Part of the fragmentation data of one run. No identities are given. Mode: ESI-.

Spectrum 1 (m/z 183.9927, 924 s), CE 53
strong (>30%): 68.996 69.999
medium (5-30%): 112.987 113.990 124.858

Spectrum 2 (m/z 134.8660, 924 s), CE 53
strong (>30%): 92.026 134.867
medium (5-30%): 50.026 65.015 89.025

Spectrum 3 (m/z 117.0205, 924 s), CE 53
strong (>30%): 73.030 99.927
medium (5-30%): 91.991 117.021

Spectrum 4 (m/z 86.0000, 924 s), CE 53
strong (>30%): 86.000
medium (5-30%): 53.743 60.730 68.603 69.722 75.278

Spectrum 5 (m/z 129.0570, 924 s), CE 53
strong (>30%): 84.944
medium (5-30%): 56.987 68.985 77.038 97.883

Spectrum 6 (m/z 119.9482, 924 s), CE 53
strong (>30%): 61.988
medium (5-30%): 79.704 89.006

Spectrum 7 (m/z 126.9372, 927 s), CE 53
strong (>30%): 82.947
medium (5-30%): 55.975
weak (<5%): 53.077

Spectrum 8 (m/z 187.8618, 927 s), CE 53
strong (>30%): 61.988 141.869 159.880
medium (5-30%): 91.989 187.863

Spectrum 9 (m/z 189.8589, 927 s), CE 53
strong (>30%): 61.988 143.867 161.877
medium (5-30%): 53.025 74.918 128.167

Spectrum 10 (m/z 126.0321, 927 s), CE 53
strong (>30%): 51.330 53.316 63.881 63.937 65.148 84.033 91.989

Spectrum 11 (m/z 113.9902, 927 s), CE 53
strong (>30%): 68.996 69.999 91.991 110.897

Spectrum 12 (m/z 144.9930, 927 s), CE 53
strong (>30%): 56.941 71.064 80.996 91.993

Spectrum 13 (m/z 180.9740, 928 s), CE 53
strong (>30%): 61.266 62.841 67.870 73.289 132.203 145.917 161.216

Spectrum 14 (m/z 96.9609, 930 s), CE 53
strong (>30%): 78.959 79.958 96.961
weak (<5%): 54.081 60.036 91.992

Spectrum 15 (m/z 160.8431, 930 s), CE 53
strong (>30%): 160.843
medium (5-30%): 52.367 57.965 63.540 78.421 109.377

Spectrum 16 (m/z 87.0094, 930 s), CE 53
strong (>30%): 51.453 77.972 77.976 79.444 87.009

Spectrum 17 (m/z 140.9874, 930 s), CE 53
strong (>30%): 56.703 65.232 68.684 74.957 97.766 136.844

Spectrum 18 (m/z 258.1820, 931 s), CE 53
strong (>30%): 56.001 70.921 74.883 91.990 121.986 156.128 258.184

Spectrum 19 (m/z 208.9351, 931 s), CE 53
strong (>30%): 51.196 51.931 68.996 91.992 158.727 169.493

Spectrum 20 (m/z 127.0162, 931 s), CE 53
strong (>30%): 82.947
medium (5-30%): 50.528 74.168 77.624 89.500 91.992 96.464 109.408

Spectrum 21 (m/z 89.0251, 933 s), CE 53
strong (>30%): 89.025
weak (<5%): 54.355 60.321 62.359 71.014 76.389 84.001

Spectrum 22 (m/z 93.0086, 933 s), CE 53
strong (>30%): 58.333 65.015 68.485 84.247 93.010

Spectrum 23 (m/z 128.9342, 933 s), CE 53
strong (>30%): 84.944
medium (5-30%): 68.082 91.993 110.004

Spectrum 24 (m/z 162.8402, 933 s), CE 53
strong (>30%): 162.840
medium (5-30%): 61.988 76.110 89.917 118.993

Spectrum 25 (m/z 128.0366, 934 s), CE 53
strong (>30%): 57.196 58.591 82.410 88.514 110.971 128.037

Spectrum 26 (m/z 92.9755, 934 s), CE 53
strong (>30%): 50.517 56.136 65.015 83.493

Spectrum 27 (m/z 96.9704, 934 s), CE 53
strong (>30%): 78.959 79.958
weak (<5%): 60.929 78.112

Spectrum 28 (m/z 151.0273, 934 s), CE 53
strong (>30%): 58.389 70.414 81.538 89.980 93.512 130.698 140.956 151.028

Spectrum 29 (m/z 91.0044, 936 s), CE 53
strong (>30%): 65.301 70.599 82.694

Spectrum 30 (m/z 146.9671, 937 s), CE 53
strong (>30%): 61.988

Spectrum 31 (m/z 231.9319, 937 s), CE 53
strong (>30%): 99.927
medium (5-30%): 54.547 54.762 54.931 91.990 128.351 168.736

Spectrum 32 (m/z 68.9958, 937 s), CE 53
strong (>30%): 50.575 58.347 64.862

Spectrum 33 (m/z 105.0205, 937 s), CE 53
strong (>30%): 59.014
medium (5-30%): 91.992

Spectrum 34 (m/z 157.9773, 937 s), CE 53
strong (>30%): 61.988
medium (5-30%): 70.968 112.053
weak (<5%): 56.028

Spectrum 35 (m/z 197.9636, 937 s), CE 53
strong (>30%): 61.988
medium (5-30%): 68.996 91.990 93.949 96.024 146.188 147.827

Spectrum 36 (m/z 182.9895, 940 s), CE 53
strong (>30%): 68.996
medium (5-30%): 112.987

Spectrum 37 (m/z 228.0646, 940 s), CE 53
strong (>30%): 78.959
medium (5-30%): 57.079 64.979 91.989 168.043

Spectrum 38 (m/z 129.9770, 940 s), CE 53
strong (>30%): 61.988
medium (5-30%): 88.041 91.993
weak (<5%): 67.017

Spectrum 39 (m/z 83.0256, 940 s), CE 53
strong (>30%): 83.026
medium (5-30%): 59.547

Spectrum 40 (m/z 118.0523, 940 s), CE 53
strong (>30%): 54.873 68.312 74.025

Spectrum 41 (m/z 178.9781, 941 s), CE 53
strong (>30%): 84.991 91.991
medium (5-30%): 57.441 58.833 68.539 71.377 74.470 76.734 82.700 82.727

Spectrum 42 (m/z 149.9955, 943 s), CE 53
strong (>30%): 68.910 74.793 133.979 136.667 149.996

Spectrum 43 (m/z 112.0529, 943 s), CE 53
strong (>30%): 112.053
medium (5-30%): 68.996
weak (<5%): 50.434 82.246 106.499

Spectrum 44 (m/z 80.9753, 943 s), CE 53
strong (>30%): 54.948 58.445 74.546

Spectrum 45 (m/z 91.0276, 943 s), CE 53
strong (>30%): 50.080 64.397 74.687 79.397

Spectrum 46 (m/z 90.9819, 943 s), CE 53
strong (>30%): 56.020 58.665

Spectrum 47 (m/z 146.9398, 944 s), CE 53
strong (>30%): 61.988

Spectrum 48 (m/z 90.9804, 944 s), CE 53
strong (>30%): 52.126 65.515 77.419 84.059

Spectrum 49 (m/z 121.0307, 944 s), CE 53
strong (>30%): 60.187 121.031
medium (5-30%): 60.338 115.953

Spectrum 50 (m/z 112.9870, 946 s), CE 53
strong (>30%): 68.996
weak (<5%): 112.987

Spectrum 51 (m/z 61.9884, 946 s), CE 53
strong (>30%): 61.988

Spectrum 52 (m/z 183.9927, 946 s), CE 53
strong (>30%): 68.996 69.999
medium (5-30%): 112.987 113.991

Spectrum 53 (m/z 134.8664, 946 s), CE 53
strong (>30%): 92.026 134.867
medium (5-30%): 65.015 66.010 89.025 91.993

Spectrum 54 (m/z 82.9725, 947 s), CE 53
strong (>30%): 50.804 55.876 57.091

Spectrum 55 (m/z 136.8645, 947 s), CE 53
strong (>30%): 136.864
medium (5-30%): 57.871 78.614 91.651 93.036 111.743

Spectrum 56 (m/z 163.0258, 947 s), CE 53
strong (>30%): 61.988 91.992 140.121

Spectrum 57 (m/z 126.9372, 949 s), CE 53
strong (>30%): 82.947
medium (5-30%): 74.099 91.992
weak (<5%): 60.082

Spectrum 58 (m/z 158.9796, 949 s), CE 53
strong (>30%): 102.990 130.985
medium (5-30%): 52.014 61.988 68.996 91.992

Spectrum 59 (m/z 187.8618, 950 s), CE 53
strong (>30%): 61.988 141.869 159.880
medium (5-30%): 91.991
weak (<5%): 55.966

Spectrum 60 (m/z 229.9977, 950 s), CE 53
strong (>30%): 68.996
medium (5-30%): 70.000 91.992 112.987 113.990 131.997 156.919 175.805 183.994 221.199

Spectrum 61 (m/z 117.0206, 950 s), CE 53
strong (>30%): 73.030
medium (5-30%): 50.798 54.751 57.075 91.921

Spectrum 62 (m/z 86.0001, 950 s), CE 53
strong (>30%): 86.000
medium (5-30%): 55.960 56.192 62.581 71.501 72.702 83.695

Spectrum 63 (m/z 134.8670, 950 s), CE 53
strong (>30%): 92.026 134.867
medium (5-30%): 65.015 66.010 89.025

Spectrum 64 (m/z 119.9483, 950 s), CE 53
strong (>30%): 61.988
medium (5-30%): 52.466 55.774 83.167 84.806 91.993

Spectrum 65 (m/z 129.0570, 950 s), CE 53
strong (>30%): 84.944
medium (5-30%): 50.045 78.924 91.991

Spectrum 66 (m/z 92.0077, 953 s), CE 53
strong (>30%): 66.917 77.047 82.898

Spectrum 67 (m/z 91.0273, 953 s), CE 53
strong (>30%): 52.896 58.326 85.692

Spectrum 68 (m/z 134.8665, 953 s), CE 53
strong (>30%): 92.026 134.867
medium (5-30%): 65.015 66.010 79.080 89.025

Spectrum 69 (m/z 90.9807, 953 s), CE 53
strong (>30%): 50.869 53.692 58.533 58.575 68.195 72.993 79.780

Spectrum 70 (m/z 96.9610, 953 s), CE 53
strong (>30%): 78.959 79.958 96.961
weak (<5%): 91.991

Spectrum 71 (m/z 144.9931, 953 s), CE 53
strong (>30%): 50.961 80.996 91.993 105.880

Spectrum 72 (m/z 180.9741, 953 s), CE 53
strong (>30%): 53.107 71.272 78.568 79.203 89.449 91.990 91.995 92.921 150.768 160.517

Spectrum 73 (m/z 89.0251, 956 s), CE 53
strong (>30%): 89.025
weak (<5%): 60.937 71.014 87.010

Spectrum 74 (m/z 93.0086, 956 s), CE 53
strong (>30%): 65.015 65.998 93.010

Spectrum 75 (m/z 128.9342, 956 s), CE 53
strong (>30%): 84.944
medium (5-30%): 66.562 87.555

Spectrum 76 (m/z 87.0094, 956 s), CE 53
strong (>30%): 67.420 69.165 87.010

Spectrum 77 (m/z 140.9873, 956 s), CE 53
strong (>30%): 60.500 61.505 64.336 80.310 85.588 85.802 91.992 111.839 126.138

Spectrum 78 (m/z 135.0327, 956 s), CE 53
strong (>30%): 65.015 89.025 92.026 135.033
medium (5-30%): 64.898 66.010 91.994 115.046

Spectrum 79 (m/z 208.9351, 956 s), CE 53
strong (>30%): 56.300 68.996 80.824 104.630 134.252 145.628

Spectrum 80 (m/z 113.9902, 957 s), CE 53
strong (>30%): 58.379 60.584 68.996 69.999

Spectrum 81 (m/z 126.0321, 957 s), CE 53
strong (>30%): 59.598 63.244 74.153 91.425 91.992 126.033

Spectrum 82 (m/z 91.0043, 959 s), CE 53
strong (>30%): 50.339 52.295 63.162 69.862

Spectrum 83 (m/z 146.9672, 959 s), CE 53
strong (>30%): 61.988

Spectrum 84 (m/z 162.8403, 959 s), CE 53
strong (>30%): 61.988 162.841
medium (5-30%): 62.382 91.993 95.602 158.415

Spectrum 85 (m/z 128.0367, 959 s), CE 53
strong (>30%): 128.037
medium (5-30%): 94.153

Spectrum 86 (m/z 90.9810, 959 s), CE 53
strong (>30%): 51.546 54.097 56.032 57.414 58.861 87.540

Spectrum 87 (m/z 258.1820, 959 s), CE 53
strong (>30%): 52.190 69.889 81.674 82.586 86.201 145.099 181.631 193.721 202.266

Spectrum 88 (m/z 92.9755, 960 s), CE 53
strong (>30%): 51.291 65.015 69.586 78.225 85.937

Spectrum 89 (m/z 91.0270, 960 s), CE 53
strong (>30%): 70.771 74.023 74.500 79.827 88.815

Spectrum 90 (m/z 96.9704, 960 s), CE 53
strong (>30%): 78.959 79.958
weak (<5%): 70.090

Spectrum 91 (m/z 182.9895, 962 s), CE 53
strong (>30%): 68.996
medium (5-30%): 112.987

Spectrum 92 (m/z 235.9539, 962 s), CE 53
strong (>30%): 61.988
weak (<5%): 91.990 165.851

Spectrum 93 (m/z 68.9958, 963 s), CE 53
strong (>30%): 54.924 62.843

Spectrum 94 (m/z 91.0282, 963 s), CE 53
strong (>30%): 85.419 85.826

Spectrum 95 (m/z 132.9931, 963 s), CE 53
strong (>30%): 68.996 71.014 115.005
medium (5-30%): 72.993

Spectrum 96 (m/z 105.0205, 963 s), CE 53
strong (>30%): 59.014
medium (5-30%): 52.027 69.035 91.991

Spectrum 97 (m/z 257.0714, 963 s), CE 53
strong (>30%): 65.824 68.351 91.992 97.487 100.941 116.257 120.027 166.432
medium (5-30%): 50.353

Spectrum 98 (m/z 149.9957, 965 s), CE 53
strong (>30%): 58.022 58.945 142.063 149.996

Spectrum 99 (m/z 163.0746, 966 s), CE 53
strong (>30%): 72.034 100.058 163.075
medium (5-30%): 61.988 76.036 86.046 91.990 145.051

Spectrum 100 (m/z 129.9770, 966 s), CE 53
strong (>30%): 61.988
medium (5-30%): 78.808
weak (<5%): 63.967 64.453

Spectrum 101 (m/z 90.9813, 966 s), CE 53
strong (>30%): 51.221 52.246 59.065 64.938 66.718 83.884

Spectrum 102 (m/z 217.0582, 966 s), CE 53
strong (>30%): 61.988
weak (<5%): 91.990

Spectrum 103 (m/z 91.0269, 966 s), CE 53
strong (>30%): 55.619 56.328 62.255 64.705 67.895 76.108

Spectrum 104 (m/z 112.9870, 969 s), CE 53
strong (>30%): 68.996
weak (<5%): 112.987

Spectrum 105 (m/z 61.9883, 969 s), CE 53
strong (>30%): 61.988

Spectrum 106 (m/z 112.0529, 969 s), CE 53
strong (>30%): 112.053
medium (5-30%): 65.011 68.996
weak (<5%): 55.041

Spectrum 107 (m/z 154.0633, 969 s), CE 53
strong (>30%): 67.030 93.047 94.050 138.041
medium (5-30%): 50.053 81.042 81.118 82.049 109.931 129.972

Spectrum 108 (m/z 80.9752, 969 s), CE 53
strong (>30%): 58.101 60.368 71.783

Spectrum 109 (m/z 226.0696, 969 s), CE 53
strong (>30%): 61.988
weak (<5%): 88.943 91.989 91.993 92.934 95.863 150.007 195.921

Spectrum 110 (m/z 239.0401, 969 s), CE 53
strong (>30%): 61.988 93.047 154.064
medium (5-30%): 51.972 67.031 91.989 91.993 179.122

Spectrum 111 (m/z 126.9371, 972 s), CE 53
strong (>30%): 82.947
medium (5-30%): 56.635 59.693 72.759 82.724 91.990 117.746
weak (<5%): 54.748

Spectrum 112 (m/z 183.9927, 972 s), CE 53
strong (>30%): 68.996 69.999
medium (5-30%): 57.012 91.991 113.991 130.995

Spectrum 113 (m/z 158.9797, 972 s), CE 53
strong (>30%): 91.991 102.990 130.986
medium (5-30%): 58.949 69.911

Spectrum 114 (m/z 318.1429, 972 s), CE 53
strong (>30%): 67.030 91.991 93.047 100.058 132.998 154.064 163.075 169.795 222.904

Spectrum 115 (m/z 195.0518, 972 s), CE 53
strong (>30%): 54.924 59.014 69.096 91.991 174.981

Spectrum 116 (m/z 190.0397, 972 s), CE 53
strong (>30%): 66.972 68.412 68.842 79.178 82.791 93.046 154.063

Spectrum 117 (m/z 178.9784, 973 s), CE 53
strong (>30%): 84.991 87.537 91.992 92.687 172.711
medium (5-30%): 57.316 59.434 63.715 66.838 97.478

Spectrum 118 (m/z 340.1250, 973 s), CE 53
strong (>30%): 57.987 58.893 85.888 100.058

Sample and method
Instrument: Thermo Q Exactive Orbitrap
Run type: pooled QC
Run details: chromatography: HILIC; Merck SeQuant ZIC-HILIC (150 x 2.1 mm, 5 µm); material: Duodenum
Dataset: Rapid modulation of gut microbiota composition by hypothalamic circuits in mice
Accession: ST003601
